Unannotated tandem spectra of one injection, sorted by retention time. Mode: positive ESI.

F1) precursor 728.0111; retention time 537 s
strong (>30%): 226.9467 263.2492 685.4316 686.4355 698.9763 706.1702 724.4707 724.5868 725.5361 726.5063 728.0176
medium (5-30%): 262.2537 286.1911 309.9854 546.5184 547.5121 594.4633 698.4973 706.5222 708.4528 724.8344 725.5778

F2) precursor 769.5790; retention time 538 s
strong (>30%): 226.9539 362.9277 430.9153 765.5502 767.5641 767.5988 768.0150
medium (5-30%): 113.9901 129.9917 227.9567 265.9627 273.1693 294.9367 511.3473 524.4251 566.8920 698.4988 725.1857 736.9496 765.5396 766.5490 767.5498

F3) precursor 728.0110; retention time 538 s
strong (>30%): 685.4370 726.5027 728.0065
medium (5-30%): 226.9526 262.2563 277.1441 415.2134 498.8922 527.4398 594.4647 663.2103 686.4387 686.4791 698.9918 706.4909 723.8052 724.5165 724.5808 724.8293 725.1735 725.5358 725.8459

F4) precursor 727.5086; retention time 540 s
strong (>30%): 727.5085
medium (5-30%): 685.4360 705.4781 724.5737 724.8385 725.1680 725.5078 725.8375
weak (<5%): 226.9534 433.2861 610.0726 686.4317 700.8309 705.5413 705.8268 706.1895 706.8252 710.4869 715.0898 723.6292 724.5154 724.7578

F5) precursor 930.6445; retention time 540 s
strong (>30%): 158.9645 225.0316 226.9586 265.9618 294.9362 362.9228 393.0383 401.9221 456.8311 557.0132 847.6060 926.6464 927.7033 928.6670 928.7165
medium (5-30%): 197.9826 239.0794 302.1686 605.9343 843.6334 867.6473 899.4071

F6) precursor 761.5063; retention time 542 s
strong (>30%): 727.5081 728.0078 728.5106 759.5762
medium (5-30%): 226.9465 265.9660 481.4368 500.5279 524.3250 549.8353 582.9016 705.4814 727.1738 729.0078 729.0611 757.5530 757.5905 758.5436 758.5961 759.1549 759.2135 759.8459

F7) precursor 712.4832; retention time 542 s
strong (>30%): 265.9681 311.2121 651.0627 709.5005 710.4867 710.5244 712.4819
medium (5-30%): 115.1395 158.9584 191.1648 214.1590 231.2003 329.2011 457.2579 483.4197 519.9402 673.3987 687.1322 687.4763 690.4828 692.4724 700.1938

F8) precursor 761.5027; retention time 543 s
strong (>30%): 727.5106 728.0071 728.5124
medium (5-30%): 158.9610 226.9514 265.9642 365.1334 419.2314 430.9256 546.3207 607.5017 690.4949 719.0517 727.0003 729.0232 729.5214 757.5731 758.5003 758.5844 759.0509 759.4993 759.5628

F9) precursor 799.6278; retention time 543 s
strong (>30%): 799.6219
medium (5-30%): 114.0645 129.9874 168.0916 226.9518 269.1190 270.0986 362.9128 513.2740 517.2788 518.2778 550.3625 689.3079 727.8876 728.0121 735.4717 762.5236 769.0334 796.0891 796.5725 797.5430 797.5865

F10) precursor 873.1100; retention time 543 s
strong (>30%): 226.9531 873.1174
medium (5-30%): 158.9673 265.9657 362.9331 430.9169 452.3474 464.9140 469.9228 469.9527 559.5003 561.4070 561.4742 566.8927 605.9113 606.9287 689.4541 772.0417 869.5585 869.6614 870.6696 871.6013

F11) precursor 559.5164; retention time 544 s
strong (>30%): 559.5124
medium (5-30%): 107.0829 119.0051 131.0894 164.9243 211.8362 217.1012 227.9542 242.8779 257.9266 263.1713 271.2453 315.1941 335.1866 357.1530 389.1315 420.8755 421.2346 556.4500 557.3438 557.3881 557.9051

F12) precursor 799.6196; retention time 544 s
strong (>30%): 799.6223
medium (5-30%): 139.0665 158.9645 161.2018 175.0341 226.9517 496.3167 502.3598 518.3608 519.3120 554.4489 568.9499 692.9633 727.4981 728.0154 761.7781 775.7381 795.6789 796.0874 796.6096 797.5521 797.6039

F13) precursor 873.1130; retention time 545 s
strong (>30%): 226.9525 362.9257 469.9229 869.6642 873.1071
medium (5-30%): 137.0921 217.9576 227.9692 243.9514 265.9617 401.9383 425.8877 430.9111 439.0333 463.1723 498.8869 559.4044 566.9011 616.4363 702.8443 836.2347 870.6793

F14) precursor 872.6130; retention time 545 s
strong (>30%): 226.9510 872.6072
medium (5-30%): 158.9620 164.9254 265.9643 279.1224 362.9178 369.2096 401.9326 430.9125 469.9281 485.3428 559.5064 727.5294 732.9782 807.0182 810.6223 822.2742 867.1767 868.6513 869.6483 870.6516

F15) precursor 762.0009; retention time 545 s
strong (>30%): 727.5045 728.0035 728.5068
medium (5-30%): 66.0464 191.0319 247.8303 335.1357 362.9160 382.3319 498.8983 625.4149 652.1050 704.3638 727.5759 729.0082 740.8486 758.5586 759.0115 759.0495 759.5416 759.5905 761.9980

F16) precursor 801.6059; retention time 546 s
strong (>30%): 226.9515 799.6217 801.6016
medium (5-30%): 107.9675 158.9676 165.9627 221.9655 273.1876 294.8082 430.8924 441.9167 447.2651 452.4252 471.3780 476.9681 500.3829 527.3409 567.7932 670.0298 689.4815 749.8278 798.6267

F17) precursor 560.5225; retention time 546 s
strong (>30%): 557.8954 560.5192
medium (5-30%): 130.9892 158.9653 167.0686 191.1116 225.8455 226.9449 233.1145 236.9827 264.2692 265.9691 303.1979 390.2539 417.2973 473.3920 488.0363 545.4117 556.2202 557.3928 558.4595 558.8884

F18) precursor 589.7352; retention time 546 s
strong (>30%): 589.7339
medium (5-30%): 184.8982 225.1259 226.9507 249.1730 264.1377 275.1895 277.1061 294.9346 295.1532 303.1944 308.2847 337.0988 347.1786 365.1451 366.1632 521.3668 521.4395 549.4362 557.4026 587.3995 587.4695

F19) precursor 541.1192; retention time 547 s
strong (>30%): 541.1189
medium (5-30%): 109.0678 118.9665 135.0018 173.0201 215.1988 226.9474 231.9292 249.1415 270.9811 281.2870 282.2737 289.1756 339.2228 354.9068 375.3280 393.2189 455.3033 474.3027 475.3470 491.8498 494.1148

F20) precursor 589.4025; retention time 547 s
strong (>30%): 589.4047
medium (5-30%): 92.9485 216.9760 219.1021 226.9489 227.9539 248.1694 282.2784 311.1835 347.2243 362.2305 363.9431 426.0247 433.9788 454.3745 477.0741 557.9072 586.3914 586.9233 587.4450 587.4951 587.5590

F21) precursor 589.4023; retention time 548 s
strong (>30%): 589.4061
medium (5-30%): 122.0334 128.9563 161.0182 162.9390 176.0517 226.9543 249.1573 249.9332 265.9560 294.9494 303.1805 310.3037 334.9623 365.1240 555.3597 557.4236 558.4241 586.7142 587.4219 587.4877 587.5536

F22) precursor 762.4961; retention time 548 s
strong (>30%): 727.5084 728.0083 728.5070
medium (5-30%): 226.9594 265.9602 294.9409 352.8904 479.3006 498.9002 560.3712 695.3549 695.4443 706.2465 729.0118 729.5167 746.7030 758.5850 759.0668 759.5501 760.0515 760.5385 760.5845

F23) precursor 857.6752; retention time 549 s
strong (>30%): 857.6668
medium (5-30%): 121.1082 129.9903 179.1123 194.0928 206.9054 226.9474 233.1209 243.9399 247.1712 265.9623 293.9291 294.9410 337.1082 420.2573 435.1960 437.1745 447.8831 517.3613 837.5784 854.6315 855.6584

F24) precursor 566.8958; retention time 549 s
strong (>30%): 158.9630 226.9515
medium (5-30%): 151.9668 179.1389 197.9794 226.1423 252.9729 257.7711 285.2161 294.9426 302.9706 323.9291 325.0252 346.1802 362.9324 363.9395 364.0267 390.1218 448.3798 564.4228 565.3033 565.3578

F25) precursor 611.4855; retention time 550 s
strong (>30%): 611.4934
medium (5-30%): 135.0004 148.9277 164.9325 187.1524 203.0448 243.9615 261.1786 286.1704 329.1428 329.2054 330.2115 365.1292 456.8277 571.4257 589.1777 589.7419 590.1000 590.7413 608.4316 609.4019 609.5005

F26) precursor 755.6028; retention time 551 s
strong (>30%): 755.6013
medium (5-30%): 158.9607 167.1058 180.9646 205.0794 226.9497 263.1828 265.1349 265.9669 266.9674 429.3159 441.3351 471.3132 499.2660 545.3597 706.4812 711.3852 720.4899 727.5004 752.5538 753.5901 753.6350

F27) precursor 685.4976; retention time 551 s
strong (>30%): 401.2299 685.5029
medium (5-30%): 158.9635 226.9503 254.0469 347.1847 378.0540 402.2397 552.3663 573.3735 652.4396 655.5111 662.7780 666.6774 666.7793 681.4755 681.5197 682.4553 682.9929 683.1048 683.5048 683.5446

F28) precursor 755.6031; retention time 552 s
strong (>30%): 755.6005
medium (5-30%): 55.9956 143.1229 158.9637 165.1220 167.0697 226.9500 371.2583 384.9985 389.1891 390.1739 417.3406 431.2792 473.2817 487.3149 545.8611 631.4507 645.5751 712.3709 719.0096 753.1034 753.5967

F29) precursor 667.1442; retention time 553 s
strong (>30%): 158.9649 226.9530
medium (5-30%): 127.1183 239.1359 265.9746 283.2617 409.2193 467.8131 504.9470 551.3244 618.6592 622.4338 628.4462 629.7979 647.7090 663.4465 663.5139 663.7333 664.2457 665.0198 665.4348 665.5292

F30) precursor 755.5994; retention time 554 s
strong (>30%): 755.6016
medium (5-30%): 129.9885 158.9640 169.0805 217.1082 226.9515 268.9627 386.0761 399.2126 413.3083 443.2460 471.2644 513.3626 623.9527 680.1245 706.8456 713.3846 720.5140 727.5548 748.2435 752.0068 753.8546

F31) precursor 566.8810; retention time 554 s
strong (>30%): 158.9643 226.9528 362.9312
medium (5-30%): 92.9239 120.9860 175.1352 193.1166 209.1544 217.0703 227.9569 228.9535 229.0769 229.2304 319.1874 322.1393 325.2591 361.2141 370.2113 518.9982 522.4332 529.8863 564.3932

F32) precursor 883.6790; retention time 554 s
strong (>30%): 883.6852
medium (5-30%): 135.0009 184.0700 226.9533 231.0646 265.9659 270.1132 270.9899 304.9891 341.2191 362.9227 430.9011 522.4423 566.5040 667.4810 702.8461 847.6010 877.3070 880.1109 880.6071 881.6465 881.7189

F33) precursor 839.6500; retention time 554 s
strong (>30%): 226.9517 430.9147 566.8935 839.6540
medium (5-30%): 105.0948 227.9527 228.9595 236.9964 266.9738 324.8468 362.9235 431.9443 498.9064 537.9011 567.8920 634.8741 680.5894 702.8676 756.5410 769.6075 773.1920 805.5553

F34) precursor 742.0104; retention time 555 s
strong (>30%): 226.9518 265.9621 742.0078
medium (5-30%): 158.9711 160.9681 197.9835 265.9999 333.9477 336.9240 362.9205 402.9561 430.9150 459.7877 469.9289 485.3026 713.0075 723.5062 724.4746 739.5047 739.5501 739.5958 740.5099

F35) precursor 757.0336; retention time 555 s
strong (>30%): 755.5256 757.0338
medium (5-30%): 129.9977 226.9514 229.1557 265.9598 266.9614 362.9294 402.3306 418.9355 430.9143 468.8254 490.3364 652.1412 667.4523 727.5059 732.8554 740.0975 753.5696 753.6274 754.4928 754.5641

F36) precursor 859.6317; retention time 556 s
strong (>30%): 226.9521 265.9655 857.6686 859.6375
medium (5-30%): 158.9788 200.9658 243.1870 272.1983 272.7103 305.0211 365.1371 430.9073 617.4592 662.6266 673.8881 743.9000 788.1114 818.0330 840.5777 856.6500 857.0833 858.0966

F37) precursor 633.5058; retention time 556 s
strong (>30%): 158.9660 226.9527 227.9529 430.9124 631.5046
medium (5-30%): 69.9326 216.9310 291.1417 294.9508 361.2362 362.9256 405.1674 563.0696 563.4714 563.9146 589.4241 604.0482 630.4478 630.9626 631.4382 631.9385 633.4999

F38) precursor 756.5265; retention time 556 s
strong (>30%): 756.5294
medium (5-30%): 226.9520 265.9642 289.1721 365.1332 697.0443 753.0368 753.5348 753.6022 754.0381 754.5729
weak (<5%): 158.9381 263.2754 284.0652 411.2399 555.3595 707.1448 725.5267 726.4970 753.1829 754.8373 755.0171

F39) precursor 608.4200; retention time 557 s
strong (>30%): 608.4224
medium (5-30%): 129.9857 196.1426 200.9534 210.1212 211.1226 221.1375 226.8874 226.9519 264.1214 271.0334 275.9795 349.2317 398.8936 449.2980 450.6900 589.4038 590.1097 596.4935 605.3555 605.4690 606.4846

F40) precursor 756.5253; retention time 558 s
strong (>30%): 756.5234
medium (5-30%): 226.9507
weak (<5%): 129.9873 158.9606 337.0929 362.9151 367.2529 371.1464 552.9086 607.4532 667.4833 719.9907 733.8334 738.8840 753.2610 753.5493 753.6108 753.7360 754.2164 754.4932 754.5750 754.8665

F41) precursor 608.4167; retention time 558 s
strong (>30%): 608.4192
medium (5-30%): 61.9770 129.9813 135.0044 193.0819 209.1039 221.1127 226.9401 226.9821 261.1072 265.9654 310.2355 315.2043 351.2433 395.1672 407.2554 471.2176 589.4114 589.7465 590.0972 590.9960 606.4184

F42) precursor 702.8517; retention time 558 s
strong (>30%): 158.9614 226.9515 362.9215 430.9096 699.5182
medium (5-30%): 129.9828 227.9536 265.9582 287.0814 365.1310 369.0958 415.2478 419.2325 431.9207 463.1416 511.3214 634.5093 634.8750 699.1582 699.5540 699.6187 700.5338

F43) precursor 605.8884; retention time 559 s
strong (>30%): 226.9486 265.9579 347.2153
medium (5-30%): 129.9856 158.9623 191.9837 198.9533 200.9507 227.9580 275.1990 293.2087 327.2247 336.9067 337.0952 366.1396 401.9410 469.9253 503.3311 564.1686 602.9185 602.9527 603.4604

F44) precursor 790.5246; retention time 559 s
strong (>30%): 226.9530 756.5332 757.0240 788.5631
medium (5-30%): 129.9869 200.9619 243.9429 265.9639 332.1765 333.9366 377.0133 447.8944 585.4526 688.7583 756.0151 756.6055 757.5325 758.0373 787.6010 787.9062 788.0662 788.6235

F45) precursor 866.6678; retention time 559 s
strong (>30%): 866.6708
medium (5-30%): 120.9900 158.9646 181.9497 184.9798 195.0996 218.9164 226.9499 265.9637 318.1890 338.9261 354.2141 419.0310 524.3332 527.2929 676.8593 795.5662 808.8806 829.2426 831.1292 862.6649 864.6170

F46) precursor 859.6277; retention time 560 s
strong (>30%): 792.6088 857.6675 859.6406
medium (5-30%): 129.9902 173.1565 214.1528 226.9520 243.1793 267.1550 274.1623 276.9515 331.2349 430.9121 556.8507 565.3622 566.8741 651.4575 827.5543 830.6194 840.0891 855.6898 856.6274

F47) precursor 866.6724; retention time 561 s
strong (>30%): 158.9616 226.9524 866.6724
medium (5-30%): 105.0743 142.9445 214.0951 265.9612 271.9777 326.7309 352.2043 362.9291 382.1242 529.3276 553.3476 563.3795 737.4739 775.4990 776.4628 799.5582 842.5828 863.1202 864.5778

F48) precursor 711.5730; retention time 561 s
strong (>30%): 711.5733
medium (5-30%): 129.9875 154.0604 234.0970 243.9559 298.7116 358.2231 365.1345 399.2005 403.2532 459.3106 497.3213 499.3721 602.4152 608.0018 668.4338 686.4742 686.7834 687.8104 708.0458 709.5671 709.6227

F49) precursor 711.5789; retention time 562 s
strong (>30%): 711.5699
medium (5-30%): 129.9879 155.0367 226.9462 235.9411 251.1137 259.1557 279.1613 293.1731 413.2835 421.3183 429.2593 429.3109 455.3420 513.0753 533.1037 573.3867 589.4007 647.4628 686.1367 709.5065 709.9990

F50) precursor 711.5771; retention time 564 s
strong (>30%): 711.5728
medium (5-30%): 129.9892 158.9715 173.0570 175.0429 226.9489 262.2509 304.9749 305.9794 307.0203 357.1549 365.1361 381.2192 403.2371 456.3103 643.4894 647.5110 667.8116 686.4914 708.1778 708.5266 709.5060

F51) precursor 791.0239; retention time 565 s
strong (>30%): 226.9506 756.5281 757.0280 757.5336
medium (5-30%): 58.8920 181.9445 268.1378 380.0547 401.9275 430.9132 531.4703 602.4194 749.6135 756.0462 756.7955 756.8775 758.0428 787.5595 787.6094 788.6024 788.8732 789.0677

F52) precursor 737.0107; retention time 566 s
strong (>30%): 226.9513 265.9631 737.0115
medium (5-30%): 158.9603 181.9606 233.9811 334.1987 362.9256 402.9354 430.9164 469.9189 536.3914 559.8774 562.2797 600.9220 645.4577 699.0118 703.4866 705.5338 733.0786 733.5804 734.5457

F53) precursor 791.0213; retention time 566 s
strong (>30%): 226.9485 756.5266 757.0290 757.5321
medium (5-30%): 221.9807 265.9645 354.8950 362.9216 430.9048 447.9201 469.9362 660.6652 742.8919 756.6196 756.6586 758.0260 787.5661 788.0782 788.5694 788.6549 788.7202 789.0848

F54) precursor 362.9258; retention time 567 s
strong (>30%): 90.9739 158.9634 226.9506
medium (5-30%): 133.9280 162.8245 167.0690 167.1101 168.2121 176.7909 187.1494 243.0918 321.7990 328.2086 333.1953 342.2726 360.2079 360.2324 360.3702 361.1445 361.1964 361.2243 361.2849

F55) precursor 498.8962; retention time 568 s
strong (>30%): 158.9629 226.9493
medium (5-30%): 129.9830 157.9963 161.0276 165.1644 186.1276 210.0715 231.1386 255.0921 273.1876 294.9527 385.9798 412.9136 453.2037 467.2725 481.1724 481.2291 495.5726 496.3299 496.4731 497.3405

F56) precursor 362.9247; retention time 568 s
strong (>30%): 158.9621 226.9501 361.1475
medium (5-30%): 90.9821 108.0790 120.0748 161.0150 246.7983 249.1506 250.1176 261.1493 275.1235 287.1458 294.9345 297.1824 307.1510 307.3392 345.1547 354.6620 360.2577 361.2020 361.2422

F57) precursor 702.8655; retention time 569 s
strong (>30%): 158.9647 226.9515
medium (5-30%): 63.0305 129.9865 161.0202 162.9970 195.0575 197.9789 223.1494 230.9868 265.9608 293.1277 295.9535 307.2002 312.3037 365.1319 384.1659 430.9240 438.2800 545.3659 635.4813 699.5124

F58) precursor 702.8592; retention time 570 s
strong (>30%): 226.9505
medium (5-30%): 90.9730 115.1564 129.9852 158.9641 158.9933 187.0709 196.1064 238.9467 292.0672 294.9383 298.2609 315.2235 361.2269 361.2698 363.9386 370.9070 388.8581 440.7156 699.5175 699.7876 700.4189

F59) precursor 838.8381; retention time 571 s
strong (>30%): 158.9641 226.9524
medium (5-30%): 101.0329 158.9933 168.0912 265.9642 294.9383 298.9138 328.1443 335.2243 359.0320 362.9239 415.9796 429.2856 430.9156 431.8976 432.9203 438.3102 469.2795 498.9084 507.3658 673.9086

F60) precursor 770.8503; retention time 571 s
strong (>30%): 158.9653 226.9524 362.9245
medium (5-30%): 129.9865 227.9504 228.9559 262.2518 294.9367 320.2639 342.2290 361.1375 363.9166 430.9187 498.8846 503.3312 522.2999 566.8797 572.5403 582.8766 633.4692 750.8491 767.2847

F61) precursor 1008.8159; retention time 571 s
strong (>30%): 226.9519 362.9221 430.9134 702.8575
medium (5-30%): 291.1198 294.9410 311.0362 325.9148 375.2163 395.2997 427.0185 447.9250 469.9247 498.8914 566.8948 592.8181 666.4545 719.4875 804.8251 975.6862 980.5822 1006.6155

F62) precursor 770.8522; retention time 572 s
strong (>30%): 158.9640 226.9515
medium (5-30%): 47.9408 66.0968 90.9785 118.0079 191.2033 261.7841 262.2547 294.9387 318.9278 362.9274 369.2168 427.3563 430.9148 456.8158 471.2812 494.3278 513.3168 694.9838 700.5149 738.5053

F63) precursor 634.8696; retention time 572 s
strong (>30%): 158.9620 226.9520
medium (5-30%): 52.0083 74.9378 90.9739 184.8916 186.9026 215.9261 227.9536 235.0562 262.1543 292.1425 295.3563 297.1395 310.3112 312.2056 362.9293 430.9087 503.1115 601.4294 603.8605 632.7548

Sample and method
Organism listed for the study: Homo sapiens
Mass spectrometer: maXis
Preparation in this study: Swabs of laptop surface extracted and analysed by LC-MS/MS on a Bruker maXis instrument.
Study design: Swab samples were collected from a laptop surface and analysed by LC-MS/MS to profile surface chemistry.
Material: laptop surface swab
Setting: laptop surface
Project: laptop v3
